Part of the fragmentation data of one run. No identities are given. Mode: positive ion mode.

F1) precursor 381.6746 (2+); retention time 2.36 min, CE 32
(70.065,56%)
(84.044,68%)
(84.081,43%)
(88.040,14%)
(102.055,31%)
(110.071,78%)
(129.102,39%)
(133.061,24%)
(136.076,70%)
(148.062,13%)
(167.093,23%)
(195.088,34%)
(244.092,18%)
(247.106,39%)
(265.119,14%)
(276.156,26%)
(372.668,100%)
(373.171,33%)

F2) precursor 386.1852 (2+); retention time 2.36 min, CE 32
(72.081,49%)
(84.044,47%)
(84.081,38%)
(101.071,17%)
(129.069,14%)
(129.102,100%)
(134.045,19%)
(181.061,14%)
(226.125,15%)
(239.151,21%)
(240.134,34%)
(262.140,38%)
(336.168,17%)
(337.151,69%)
(355.163,17%)
(372.189,17%)
(373.173,40%)
(390.197,17%)

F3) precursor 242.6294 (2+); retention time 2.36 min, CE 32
(60.044,11%)
(84.044,9%)
(84.081,17%)
(86.096,15%)
(104.107,61%)
(110.071,100%)
(137.078,11%)
(156.077,28%)
(173.129,37%)
(183.912,69%)
(196.921,13%)
(201.921,22%)
(225.097,15%)
(227.939,14%)
(229.002,18%)
(248.114,10%)
(249.100,15%)
(267.111,15%)

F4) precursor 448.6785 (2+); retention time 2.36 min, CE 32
(84.044,15%)
(84.081,10%)
(88.039,7%)
(101.071,8%)
(105.066,7%)
(110.071,47%)
(129.102,8%)
(130.050,19%)
(147.077,52%)
(187.108,46%)
(187.145,11%)
(199.072,10%)
(213.098,11%)
(215.103,14%)
(216.098,11%)
(217.082,20%)
(234.108,100%)
(525.580,6%)

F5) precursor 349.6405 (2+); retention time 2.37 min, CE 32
(70.066,15%)
(74.060,28%)
(84.044,35%)
(88.040,28%)
(110.071,100%)
(120.066,28%)
(136.040,26%)
(140.035,25%)
(158.046,16%)
(159.077,16%)
(176.083,17%)
(203.067,19%)
(221.102,28%)
(239.112,17%)
(249.098,32%)
(257.125,16%)
(341.127,17%)
(368.157,26%)

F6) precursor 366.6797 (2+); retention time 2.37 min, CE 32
(70.029,29%)
(70.065,100%)
(71.069,17%)
(72.081,12%)
(87.055,57%)
(88.039,24%)
(102.055,12%)
(116.071,66%)
(117.074,15%)
(141.066,23%)
(159.077,29%)
(168.030,10%)
(185.056,23%)
(187.071,15%)
(501.236,15%)
(502.244,35%)
(546.287,18%)
(617.255,14%)

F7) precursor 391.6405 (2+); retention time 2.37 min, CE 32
(70.065,30%)
(84.045,17%)
(88.040,14%)
(110.072,21%)
(129.102,17%)
(149.023,56%)
(195.077,12%)
(254.046,14%)
(254.124,45%)
(276.595,23%)
(281.059,15%)
(299.069,25%)
(317.076,14%)
(334.108,11%)
(343.114,12%)
(382.635,64%)
(383.130,23%)
(391.641,100%)

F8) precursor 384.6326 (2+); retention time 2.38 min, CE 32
(60.044,22%)
(70.065,47%)
(84.044,24%)
(87.055,18%)
(88.039,17%)
(110.071,60%)
(116.071,18%)
(196.061,20%)
(241.061,21%)
(254.126,53%)
(327.104,25%)
(327.607,21%)
(335.632,20%)
(336.111,27%)
(366.624,42%)
(367.125,19%)
(375.628,100%)
(376.123,43%)

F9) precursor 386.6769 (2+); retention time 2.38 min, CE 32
(72.081,55%)
(84.044,52%)
(84.081,39%)
(101.071,14%)
(102.055,10%)
(110.071,31%)
(129.102,100%)
(134.045,18%)
(181.060,13%)
(226.123,16%)
(239.151,18%)
(240.135,35%)
(262.140,35%)
(337.151,47%)
(355.161,35%)
(372.187,15%)
(373.172,38%)
(390.199,14%)

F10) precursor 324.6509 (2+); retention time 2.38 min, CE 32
(72.081,100%)
(84.044,64%)
(84.081,29%)
(87.055,55%)
(88.039,28%)
(102.055,29%)
(110.071,60%)
(129.102,54%)
(130.050,27%)
(175.119,50%)
(201.123,32%)
(272.623,27%)
(293.133,42%)
(304.163,53%)
(315.646,27%)
(316.139,29%)
(419.226,24%)
(433.203,37%)

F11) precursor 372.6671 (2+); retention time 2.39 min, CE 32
(70.029,8%)
(70.065,100%)
(87.055,37%)
(88.039,26%)
(102.056,15%)
(116.071,71%)
(196.063,10%)
(199.073,10%)
(216.097,19%)
(226.083,9%)
(244.094,8%)
(255.111,10%)
(326.123,15%)
(334.637,8%)
(355.639,21%)
(386.214,12%)
(501.243,30%)
(630.283,12%)

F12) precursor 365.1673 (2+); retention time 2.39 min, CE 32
(70.029,30%)
(70.065,100%)
(87.055,60%)
(88.040,22%)
(112.087,9%)
(116.071,71%)
(150.019,8%)
(167.046,7%)
(168.030,10%)
(185.057,27%)
(196.061,7%)
(255.111,14%)
(272.136,12%)
(386.213,15%)
(387.163,7%)
(501.240,45%)
(581.196,6%)
(616.270,16%)

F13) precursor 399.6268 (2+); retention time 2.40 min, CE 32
(70.065,58%)
(84.045,41%)
(87.055,33%)
(110.071,68%)
(116.071,32%)
(130.050,45%)
(147.076,100%)
(148.079,46%)
(149.081,41%)
(152.071,38%)
(156.077,27%)
(223.108,32%)
(224.112,30%)
(225.112,34%)
(254.126,35%)
(293.587,35%)
(342.098,47%)
(399.630,75%)

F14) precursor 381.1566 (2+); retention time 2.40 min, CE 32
(60.045,18%)
(70.065,100%)
(84.045,26%)
(84.081,19%)
(88.039,23%)
(102.055,17%)
(110.072,31%)
(129.103,11%)
(133.061,41%)
(136.076,45%)
(163.071,18%)
(195.087,19%)
(202.084,12%)
(244.093,24%)
(247.109,20%)
(260.123,17%)
(277.614,12%)
(372.668,72%)

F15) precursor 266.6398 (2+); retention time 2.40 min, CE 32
(70.065,39%)
(72.081,100%)
(84.044,79%)
(102.055,29%)
(110.072,64%)
(112.087,23%)
(130.050,13%)
(156.077,30%)
(157.108,12%)
(183.113,74%)
(239.151,21%)
(249.098,13%)
(276.630,30%)
(285.637,21%)
(286.152,24%)
(304.161,14%)
(367.210,18%)
(433.207,28%)

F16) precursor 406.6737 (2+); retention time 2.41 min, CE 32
(72.081,21%)
(84.044,71%)
(84.081,19%)
(102.055,78%)
(106.050,26%)
(110.071,43%)
(129.102,41%)
(199.071,20%)
(211.071,31%)
(217.081,75%)
(229.081,64%)
(235.093,42%)
(257.076,99%)
(273.108,46%)
(355.161,20%)
(397.668,100%)
(398.174,29%)
(406.676,68%)

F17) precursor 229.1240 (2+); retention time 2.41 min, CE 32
(56.050,35%)
(70.065,59%)
(74.060,87%)
(84.045,89%)
(102.055,31%)
(110.059,36%)
(110.074,68%)
(128.071,32%)
(142.087,100%)
(156.588,62%)
(166.060,36%)
(184.913,31%)
(206.062,43%)
(210.992,37%)
(231.000,80%)
(243.109,52%)
(247.011,45%)
(251.152,65%)

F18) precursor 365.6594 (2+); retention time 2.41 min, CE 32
(70.029,23%)
(70.065,100%)
(87.055,59%)
(88.039,24%)
(112.087,8%)
(116.071,75%)
(185.056,33%)
(196.060,7%)
(255.106,10%)
(272.138,10%)
(348.638,7%)
(386.210,13%)
(387.167,9%)
(501.244,42%)
(502.233,10%)
(557.184,8%)
(598.229,8%)
(616.259,13%)

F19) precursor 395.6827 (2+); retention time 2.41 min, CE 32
(72.081,62%)
(84.044,51%)
(84.081,27%)
(101.071,14%)
(102.055,19%)
(129.102,100%)
(134.045,22%)
(181.061,16%)
(227.067,16%)
(239.151,23%)
(240.134,38%)
(262.139,38%)
(337.151,32%)
(355.161,53%)
(372.190,20%)
(373.173,47%)
(383.151,12%)
(390.197,20%)

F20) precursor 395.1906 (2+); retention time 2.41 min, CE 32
(72.081,59%)
(84.044,51%)
(84.081,29%)
(101.071,14%)
(102.055,21%)
(129.102,100%)
(134.044,21%)
(181.061,12%)
(227.065,12%)
(239.150,23%)
(240.135,42%)
(262.140,45%)
(337.151,33%)
(355.162,56%)
(372.190,19%)
(373.174,51%)
(383.151,14%)
(390.201,22%)

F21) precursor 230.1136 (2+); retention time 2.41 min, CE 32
(70.065,12%)
(82.065,24%)
(84.044,42%)
(102.055,8%)
(110.060,100%)
(116.071,17%)
(128.071,28%)
(156.587,71%)
(165.592,20%)
(171.078,9%)
(175.119,48%)
(195.078,9%)
(196.060,20%)
(212.102,17%)
(221.108,12%)
(286.150,33%)
(304.160,25%)
(330.175,11%)

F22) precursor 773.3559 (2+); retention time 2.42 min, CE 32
(110.071,49%)
(129.103,5%)
(167.092,4%)
(187.144,9%)
(195.088,7%)
(225.098,5%)
(276.156,6%)
(352.199,7%)
(592.763,3%)
(607.296,3%)
(657.289,3%)
(666.289,12%)
(666.791,4%)
(699.830,5%)
(764.352,5%)
(764.844,4%)
(773.355,100%)
(1194.515,5%)

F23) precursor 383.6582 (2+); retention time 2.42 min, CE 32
(56.050,12%)
(70.065,7%)
(72.081,6%)
(74.060,7%)
(84.044,36%)
(84.081,13%)
(86.096,8%)
(102.055,9%)
(110.072,63%)
(129.102,10%)
(166.061,6%)
(195.086,6%)
(251.151,6%)
(335.131,16%)
(375.146,5%)
(383.658,100%)
(386.214,5%)
(744.327,5%)

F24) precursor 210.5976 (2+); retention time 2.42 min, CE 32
(56.050,27%)
(58.065,9%)
(74.060,45%)
(84.044,18%)
(107.049,11%)
(110.071,46%)
(136.076,11%)
(149.961,8%)
(156.077,100%)
(164.107,36%)
(182.120,5%)
(192.104,9%)
(196.919,8%)
(229.003,20%)
(273.133,7%)
(299.116,5%)
(301.131,18%)
(319.139,17%)

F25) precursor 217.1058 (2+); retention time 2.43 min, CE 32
(70.065,12%)
(74.060,24%)
(84.044,79%)
(102.055,10%)
(106.050,9%)
(116.071,100%)
(153.103,7%)
(170.913,19%)
(174.933,9%)
(175.119,19%)
(186.968,16%)
(188.920,16%)
(198.911,7%)
(199.107,20%)
(202.964,29%)
(217.107,63%)
(286.150,30%)
(304.161,11%)

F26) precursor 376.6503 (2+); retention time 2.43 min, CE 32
(83.061,5%)
(84.045,34%)
(84.081,18%)
(86.096,19%)
(88.040,5%)
(102.055,9%)
(110.071,100%)
(129.103,14%)
(143.118,21%)
(167.094,6%)
(195.089,14%)
(225.095,5%)
(276.156,6%)
(290.162,6%)
(376.652,10%)
(424.193,7%)
(439.190,6%)
(444.533,6%)

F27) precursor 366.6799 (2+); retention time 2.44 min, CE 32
(70.065,21%)
(72.081,30%)
(84.045,30%)
(84.081,13%)
(87.056,14%)
(101.071,13%)
(102.055,45%)
(116.071,17%)
(124.040,25%)
(129.102,29%)
(141.066,81%)
(147.113,20%)
(159.077,100%)
(187.072,48%)
(257.162,15%)
(258.144,25%)
(275.171,11%)
(546.288,57%)

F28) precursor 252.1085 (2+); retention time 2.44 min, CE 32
(70.065,21%)
(82.065,23%)
(84.044,100%)
(85.029,16%)
(108.045,29%)
(116.070,20%)
(136.040,22%)
(154.049,33%)
(155.043,51%)
(175.120,59%)
(197.098,18%)
(199.095,72%)
(207.110,20%)
(211.096,42%)
(225.093,30%)
(234.098,23%)
(286.151,99%)
(304.162,22%)

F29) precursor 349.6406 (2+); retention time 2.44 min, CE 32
(72.081,16%)
(74.060,25%)
(84.045,31%)
(88.039,24%)
(110.072,100%)
(114.055,14%)
(120.066,23%)
(136.040,24%)
(140.035,26%)
(158.045,15%)
(159.076,12%)
(203.065,16%)
(221.104,25%)
(239.115,21%)
(249.099,24%)
(257.131,13%)
(341.127,18%)
(368.151,21%)

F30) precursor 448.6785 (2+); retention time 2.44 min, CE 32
(84.044,21%)
(84.081,16%)
(88.040,9%)
(101.071,10%)
(110.072,75%)
(129.102,12%)
(130.050,21%)
(147.077,44%)
(187.108,43%)
(187.144,15%)
(199.071,10%)
(213.098,17%)
(215.102,13%)
(216.099,12%)
(217.082,18%)
(234.109,100%)
(396.649,8%)
(525.577,10%)

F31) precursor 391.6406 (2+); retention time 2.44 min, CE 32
(70.065,28%)
(110.072,17%)
(133.061,14%)
(149.024,36%)
(195.077,12%)
(254.046,11%)
(254.125,40%)
(276.597,18%)
(277.092,12%)
(281.054,13%)
(299.066,21%)
(317.079,13%)
(334.109,13%)
(343.113,14%)
(382.635,58%)
(383.137,25%)
(391.641,100%)
(540.204,15%)

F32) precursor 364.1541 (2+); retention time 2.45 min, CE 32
(70.029,8%)
(70.065,100%)
(84.045,29%)
(84.081,9%)
(87.056,12%)
(88.040,27%)
(102.055,7%)
(110.072,16%)
(112.088,9%)
(116.071,48%)
(129.103,9%)
(181.062,9%)
(196.059,9%)
(320.638,6%)
(354.659,11%)
(355.152,8%)
(355.644,7%)
(364.158,6%)

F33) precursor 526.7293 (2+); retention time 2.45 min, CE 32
(84.045,24%)
(84.081,24%)
(101.071,21%)
(105.065,13%)
(110.072,49%)
(120.081,44%)
(129.102,45%)
(158.092,15%)
(175.119,12%)
(232.141,28%)
(369.201,19%)
(474.699,23%)
(483.212,14%)
(496.218,24%)
(504.734,100%)
(505.235,45%)
(520.262,15%)
(740.351,14%)

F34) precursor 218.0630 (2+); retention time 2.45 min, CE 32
(60.081,10%)
(84.045,6%)
(84.081,19%)
(85.028,100%)
(107.049,11%)
(129.103,4%)
(136.075,4%)
(140.003,3%)
(159.066,30%)
(180.547,19%)
(183.912,11%)
(189.552,10%)
(193.098,3%)
(200.129,9%)
(201.126,8%)
(201.923,4%)
(203.059,7%)
(212.064,5%)

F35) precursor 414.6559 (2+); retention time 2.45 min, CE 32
(84.045,27%)
(84.081,29%)
(102.055,16%)
(110.072,25%)
(129.103,21%)
(226.103,35%)
(283.616,44%)
(284.106,20%)
(292.622,29%)
(339.134,36%)
(339.629,19%)
(348.137,41%)
(350.138,37%)
(357.143,18%)
(396.646,19%)
(405.651,100%)
(406.147,28%)
(414.656,97%)

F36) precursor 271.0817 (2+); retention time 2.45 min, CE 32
(70.065,51%)
(84.045,52%)
(112.088,34%)
(128.071,41%)
(140.003,28%)
(175.120,71%)
(185.105,27%)
(217.082,22%)
(218.562,33%)
(219.070,33%)
(219.565,24%)
(227.567,24%)
(230.036,22%)
(231.077,19%)
(236.573,19%)
(240.082,100%)
(249.090,82%)
(292.623,21%)

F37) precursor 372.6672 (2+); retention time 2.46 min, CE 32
(70.029,8%)
(70.065,100%)
(87.055,38%)
(88.039,29%)
(102.055,16%)
(112.086,11%)
(116.071,78%)
(196.060,12%)
(199.071,12%)
(216.097,17%)
(226.081,11%)
(244.094,9%)
(255.110,13%)
(326.125,16%)
(355.642,25%)
(386.218,16%)
(501.244,36%)
(630.268,11%)

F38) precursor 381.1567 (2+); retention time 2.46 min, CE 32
(60.045,14%)
(70.065,84%)
(84.045,37%)
(84.081,13%)
(88.040,18%)
(110.072,26%)
(130.050,53%)
(133.061,24%)
(136.076,76%)
(147.076,100%)
(163.071,17%)
(195.089,14%)
(207.113,36%)
(244.091,17%)
(247.107,16%)
(260.124,14%)
(372.671,56%)
(502.189,13%)

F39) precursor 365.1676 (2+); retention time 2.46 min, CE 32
(70.029,18%)
(70.065,100%)
(84.044,10%)
(87.056,46%)
(88.039,25%)
(98.024,7%)
(110.072,7%)
(112.087,9%)
(116.071,67%)
(185.055,16%)
(196.062,7%)
(255.108,9%)
(272.136,7%)
(348.143,11%)
(386.210,11%)
(501.239,32%)
(598.231,8%)
(616.258,10%)

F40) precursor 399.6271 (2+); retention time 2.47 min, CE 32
(70.065,66%)
(84.045,44%)
(110.072,100%)
(116.071,55%)
(130.050,39%)
(147.077,83%)
(148.080,48%)
(149.082,43%)
(152.070,38%)
(156.077,41%)
(196.060,39%)
(223.109,30%)
(225.114,39%)
(254.126,48%)
(293.587,47%)
(342.096,66%)
(391.107,39%)
(399.626,77%)

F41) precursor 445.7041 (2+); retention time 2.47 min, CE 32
(83.060,11%)
(84.045,50%)
(84.081,32%)
(102.055,15%)
(110.071,72%)
(129.102,39%)
(136.076,75%)
(167.091,16%)
(195.085,29%)
(212.103,23%)
(240.097,13%)
(276.156,20%)
(363.172,22%)
(436.699,68%)
(437.193,100%)
(437.692,30%)
(445.703,17%)
(470.236,10%)

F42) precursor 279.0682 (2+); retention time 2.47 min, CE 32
(70.066,42%)
(72.937,18%)
(84.045,36%)
(112.087,35%)
(113.963,16%)
(128.071,15%)
(149.023,45%)
(157.990,25%)
(174.077,14%)
(175.118,43%)
(185.102,12%)
(185.985,24%)
(206.549,22%)
(227.994,31%)
(246.006,34%)
(270.061,16%)
(330.141,100%)
(355.020,15%)

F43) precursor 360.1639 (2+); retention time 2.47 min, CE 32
(74.060,16%)
(84.045,49%)
(84.081,31%)
(102.055,43%)
(106.050,20%)
(110.072,29%)
(129.102,100%)
(140.071,59%)
(167.081,19%)
(185.092,32%)
(195.079,12%)
(213.087,17%)
(216.135,19%)
(245.121,9%)
(291.166,15%)
(338.637,13%)
(378.201,24%)
(489.228,16%)

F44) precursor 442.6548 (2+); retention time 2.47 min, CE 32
(70.065,9%)
(72.081,10%)
(84.045,18%)
(88.040,12%)
(102.056,12%)
(110.072,100%)
(111.075,10%)
(128.070,9%)
(147.078,9%)
(185.093,14%)
(209.141,19%)
(210.143,20%)
(211.072,11%)
(229.083,16%)
(237.136,13%)
(238.138,21%)
(367.690,9%)
(434.209,20%)

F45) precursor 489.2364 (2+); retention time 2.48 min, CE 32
(84.044,11%)
(84.081,12%)
(110.072,27%)
(125.071,4%)
(129.102,17%)
(130.050,6%)
(147.075,10%)
(173.092,8%)
(175.119,11%)
(187.142,4%)
(262.136,7%)
(268.628,4%)
(474.235,21%)
(474.729,11%)
(475.215,6%)
(489.239,100%)
(633.432,4%)
(917.941,5%)

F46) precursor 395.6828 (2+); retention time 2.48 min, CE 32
(72.081,55%)
(84.044,57%)
(84.081,38%)
(101.071,16%)
(102.055,19%)
(110.072,16%)
(120.082,15%)
(129.102,100%)
(134.044,21%)
(181.062,16%)
(239.149,18%)
(240.136,32%)
(262.140,39%)
(337.150,31%)
(355.161,45%)
(372.188,21%)
(373.173,45%)
(390.196,19%)

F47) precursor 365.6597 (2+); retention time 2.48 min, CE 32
(70.029,18%)
(70.065,100%)
(84.044,7%)
(87.055,48%)
(88.040,22%)
(98.023,8%)
(110.072,9%)
(112.087,7%)
(116.071,68%)
(138.056,7%)
(184.073,7%)
(185.055,17%)
(196.062,7%)
(255.109,8%)
(386.218,14%)
(501.241,27%)
(598.229,7%)
(616.269,8%)

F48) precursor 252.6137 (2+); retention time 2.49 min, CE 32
(82.065,22%)
(84.045,95%)
(108.045,36%)
(110.072,63%)
(136.041,21%)
(136.076,75%)
(154.049,30%)
(175.120,52%)
(199.095,77%)
(206.092,34%)
(211.096,48%)
(215.591,25%)
(221.103,60%)
(225.093,41%)
(235.588,65%)
(249.098,62%)
(286.151,100%)
(430.171,33%)

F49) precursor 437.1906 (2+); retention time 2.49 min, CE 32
(84.045,33%)
(84.081,21%)
(102.055,12%)
(110.071,42%)
(129.102,22%)
(136.076,84%)
(148.060,8%)
(167.092,12%)
(178.062,6%)
(195.085,23%)
(212.103,8%)
(276.155,16%)
(317.153,13%)
(363.171,6%)
(372.669,6%)
(428.187,8%)
(437.191,100%)
(470.236,10%)

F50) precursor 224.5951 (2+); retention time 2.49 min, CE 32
(84.045,23%)
(110.071,20%)
(130.050,11%)
(130.555,5%)
(136.075,5%)
(151.560,11%)
(156.077,38%)
(193.080,4%)
(202.087,20%)
(207.033,14%)
(208.033,22%)
(209.026,10%)
(210.013,8%)
(216.082,10%)
(227.042,100%)
(228.023,17%)
(229.007,13%)
(319.138,5%)

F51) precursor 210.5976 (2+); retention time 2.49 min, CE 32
(56.050,31%)
(58.066,12%)
(74.060,60%)
(84.044,19%)
(110.071,50%)
(112.112,21%)
(129.139,8%)
(136.077,12%)
(149.963,7%)
(156.077,100%)
(157.081,8%)
(162.091,8%)
(164.107,16%)
(208.097,21%)
(229.001,21%)
(299.115,8%)
(301.127,20%)
(319.139,21%)

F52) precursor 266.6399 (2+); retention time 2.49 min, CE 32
(70.065,33%)
(72.081,100%)
(84.045,78%)
(102.055,32%)
(110.071,65%)
(112.087,24%)
(156.077,33%)
(183.113,84%)
(202.134,20%)
(239.151,30%)
(248.140,30%)
(249.100,14%)
(276.629,30%)
(285.634,23%)
(286.147,27%)
(304.160,14%)
(367.207,19%)
(433.205,29%)

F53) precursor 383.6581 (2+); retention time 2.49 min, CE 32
(70.065,10%)
(72.081,6%)
(84.045,22%)
(84.081,12%)
(88.039,6%)
(110.071,37%)
(112.087,6%)
(115.087,5%)
(124.039,8%)
(129.102,8%)
(138.055,5%)
(151.050,6%)
(169.061,10%)
(204.087,5%)
(335.128,11%)
(375.143,8%)
(383.658,100%)
(386.217,5%)

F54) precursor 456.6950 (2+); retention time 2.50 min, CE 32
(83.060,7%)
(84.044,21%)
(84.081,13%)
(101.071,10%)
(110.072,52%)
(129.103,11%)
(136.076,11%)
(167.093,10%)
(195.082,8%)
(212.104,11%)
(374.161,9%)
(383.167,12%)
(447.689,67%)
(448.183,89%)
(448.684,28%)
(456.695,100%)
(655.277,10%)
(873.372,12%)

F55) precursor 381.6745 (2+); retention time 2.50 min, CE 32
(70.066,13%)
(84.044,35%)
(84.081,18%)
(102.055,26%)
(110.072,43%)
(129.103,15%)
(130.050,32%)
(136.076,90%)
(147.077,52%)
(167.092,15%)
(195.088,29%)
(207.112,20%)
(247.108,32%)
(265.118,12%)
(276.157,18%)
(372.670,100%)
(373.171,33%)
(470.229,10%)

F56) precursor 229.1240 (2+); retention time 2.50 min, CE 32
(56.050,42%)
(70.065,55%)
(74.060,90%)
(84.045,100%)
(110.072,99%)
(142.086,62%)
(166.062,36%)
(175.121,35%)
(183.120,76%)
(184.912,48%)
(199.097,38%)
(210.989,50%)
(220.100,44%)
(225.101,37%)
(231.000,92%)
(243.109,51%)
(247.012,53%)
(251.151,68%)

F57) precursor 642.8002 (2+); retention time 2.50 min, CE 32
(110.072,17%)
(159.076,4%)
(169.097,4%)
(187.108,5%)
(215.103,11%)
(253.093,6%)
(385.699,5%)
(390.210,5%)
(518.310,7%)
(535.752,15%)
(536.257,6%)
(578.753,6%)
(593.268,4%)
(633.334,5%)
(633.795,8%)
(634.295,9%)
(642.801,100%)
(770.394,6%)

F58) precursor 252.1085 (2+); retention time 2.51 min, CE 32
(84.044,86%)
(108.044,27%)
(110.072,76%)
(136.076,91%)
(154.049,24%)
(175.120,57%)
(182.082,22%)
(199.096,69%)
(207.110,20%)
(211.094,37%)
(215.589,32%)
(221.103,80%)
(225.093,30%)
(235.587,100%)
(249.099,95%)
(261.099,20%)
(286.151,71%)
(430.172,42%)

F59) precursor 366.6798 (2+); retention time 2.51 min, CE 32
(70.065,33%)
(72.081,26%)
(84.045,28%)
(87.055,19%)
(102.055,36%)
(116.071,22%)
(124.039,19%)
(129.102,27%)
(130.051,18%)
(141.066,69%)
(147.077,23%)
(147.114,15%)
(159.077,100%)
(187.072,51%)
(220.065,18%)
(257.162,15%)
(258.145,25%)
(546.287,54%)

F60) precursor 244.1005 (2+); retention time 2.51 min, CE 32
(84.044,13%)
(110.071,37%)
(136.076,73%)
(143.031,10%)
(165.055,15%)
(176.082,20%)
(182.082,11%)
(204.077,9%)
(215.589,15%)
(221.064,16%)
(221.104,57%)
(226.068,100%)
(235.587,51%)
(236.089,8%)
(249.098,62%)
(261.097,22%)
(289.093,22%)
(430.171,19%)

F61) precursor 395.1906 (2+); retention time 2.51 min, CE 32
(72.081,37%)
(84.044,53%)
(84.081,44%)
(88.039,29%)
(101.071,16%)
(102.055,19%)
(110.072,47%)
(120.081,82%)
(129.102,100%)
(134.044,17%)
(159.077,35%)
(240.135,26%)
(262.141,30%)
(337.149,30%)
(355.163,34%)
(373.171,34%)
(390.193,19%)
(500.234,27%)

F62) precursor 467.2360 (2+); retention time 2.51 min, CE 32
(83.061,5%)
(84.044,8%)
(84.081,5%)
(101.070,4%)
(110.072,100%)
(129.103,6%)
(138.067,4%)
(155.093,8%)
(156.077,24%)
(249.099,3%)
(398.707,10%)
(449.722,3%)
(453.204,7%)
(458.724,6%)
(467.238,78%)
(668.348,7%)
(778.399,5%)
(796.397,8%)

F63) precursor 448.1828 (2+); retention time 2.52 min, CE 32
(72.081,10%)
(84.044,8%)
(84.081,6%)
(110.071,55%)
(130.050,13%)
(136.076,21%)
(147.077,29%)
(156.077,100%)
(187.108,27%)
(215.102,10%)
(216.099,6%)
(217.083,12%)
(234.109,65%)
(275.102,7%)
(301.130,10%)
(319.140,33%)
(430.176,18%)
(448.188,22%)

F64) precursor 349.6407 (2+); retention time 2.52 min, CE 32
(70.065,14%)
(72.081,24%)
(84.045,47%)
(84.081,21%)
(88.040,14%)
(102.055,14%)
(108.045,12%)
(110.072,100%)
(120.065,16%)
(129.102,21%)
(136.040,14%)
(136.075,13%)
(138.056,16%)
(154.050,37%)
(159.079,13%)
(221.102,20%)
(249.100,15%)
(368.167,13%)

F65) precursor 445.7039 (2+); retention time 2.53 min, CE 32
(84.044,37%)
(84.081,24%)
(102.056,10%)
(110.071,52%)
(129.102,36%)
(136.076,71%)
(167.091,15%)
(195.086,26%)
(212.104,24%)
(240.099,13%)
(276.155,22%)
(317.157,11%)
(363.172,21%)
(436.700,71%)
(437.194,100%)
(437.693,29%)
(445.700,20%)
(470.237,13%)

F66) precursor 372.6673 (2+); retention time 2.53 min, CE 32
(70.065,100%)
(84.044,16%)
(87.055,34%)
(88.040,28%)
(102.055,22%)
(110.072,10%)
(116.071,78%)
(120.081,17%)
(196.062,11%)
(199.073,11%)
(216.099,19%)
(326.122,15%)
(355.642,25%)
(372.670,13%)
(386.215,15%)
(501.243,37%)
(630.265,10%)
(640.272,10%)

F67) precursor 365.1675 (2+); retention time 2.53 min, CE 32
(70.029,16%)
(70.065,100%)
(84.045,11%)
(87.055,47%)
(88.039,20%)
(98.024,8%)
(110.072,6%)
(116.071,66%)
(184.072,8%)
(185.056,11%)
(196.062,7%)
(255.110,9%)
(308.131,6%)
(348.147,13%)
(386.212,12%)
(501.241,25%)
(615.271,8%)
(616.273,7%)

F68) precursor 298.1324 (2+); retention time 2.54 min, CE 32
(84.045,100%)
(84.081,25%)
(85.029,10%)
(102.055,28%)
(110.072,39%)
(129.103,13%)
(136.076,77%)
(167.090,14%)
(195.085,25%)
(212.105,10%)
(235.623,15%)
(281.053,13%)
(282.052,30%)
(291.469,22%)
(292.132,11%)
(300.061,29%)
(317.155,17%)
(372.673,16%)

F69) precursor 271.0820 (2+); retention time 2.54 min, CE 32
(122.024,5%)
(133.050,4%)
(139.050,100%)
(140.034,9%)

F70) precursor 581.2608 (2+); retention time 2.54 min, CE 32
(84.081,26%)
(105.066,100%)
(129.102,83%)
(181.061,38%)
(186.124,34%)
(199.072,19%)
(216.098,99%)
(261.157,22%)
(331.125,23%)
(370.212,22%)
(445.240,63%)
(532.273,22%)
(558.751,27%)
(572.748,18%)
(581.261,51%)
(703.340,36%)
(946.432,50%)
(947.434,22%)

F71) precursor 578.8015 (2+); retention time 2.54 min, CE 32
(84.044,5%)
(84.081,9%)
(110.071,13%)
(129.102,27%)
(130.050,6%)
(140.071,6%)
(147.076,8%)
(186.125,5%)
(195.088,8%)
(203.103,15%)
(231.098,11%)
(234.109,11%)
(240.134,9%)
(419.228,7%)
(556.284,11%)
(569.793,4%)
(570.299,4%)
(578.802,100%)

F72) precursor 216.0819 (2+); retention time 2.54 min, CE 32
(84.045,12%)
(102.055,12%)
(107.553,12%)
(110.071,65%)
(119.050,15%)
(130.050,42%)
(130.555,77%)
(136.076,39%)
(142.017,18%)
(147.044,26%)
(151.560,100%)
(156.077,35%)
(170.080,18%)
(173.985,39%)
(184.029,70%)
(202.039,75%)
(202.964,14%)
(221.103,17%)

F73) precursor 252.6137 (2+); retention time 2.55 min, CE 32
(82.065,19%)
(84.045,77%)
(108.045,22%)
(110.072,72%)
(136.075,82%)
(154.052,32%)
(175.119,42%)
(176.084,25%)
(199.095,39%)
(211.095,34%)
(215.591,30%)
(221.103,83%)
(225.093,26%)
(235.587,83%)
(249.098,100%)
(261.100,20%)
(286.150,78%)
(430.168,47%)

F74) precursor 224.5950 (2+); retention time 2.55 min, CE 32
(84.045,56%)
(110.071,42%)
(130.050,30%)
(130.555,12%)
(136.075,10%)
(151.560,32%)
(156.077,100%)
(193.079,13%)
(202.087,48%)
(207.033,25%)
(208.034,38%)
(209.032,15%)
(210.008,8%)
(216.082,34%)
(227.042,61%)
(228.022,7%)
(301.128,11%)
(319.137,11%)

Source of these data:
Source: Homo sapiens
Mass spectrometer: Thermo Q Exactive HF-X Orbitrap
Material: seminal plasma
Clinical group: low semen quality
Birth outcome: Not-live birth
Sample: chromatography: Reversed phase; Acquity UPLC HSS T3 C18 (100 x 2.1mm, 1.8um); seminal quality: LSQ
Dataset: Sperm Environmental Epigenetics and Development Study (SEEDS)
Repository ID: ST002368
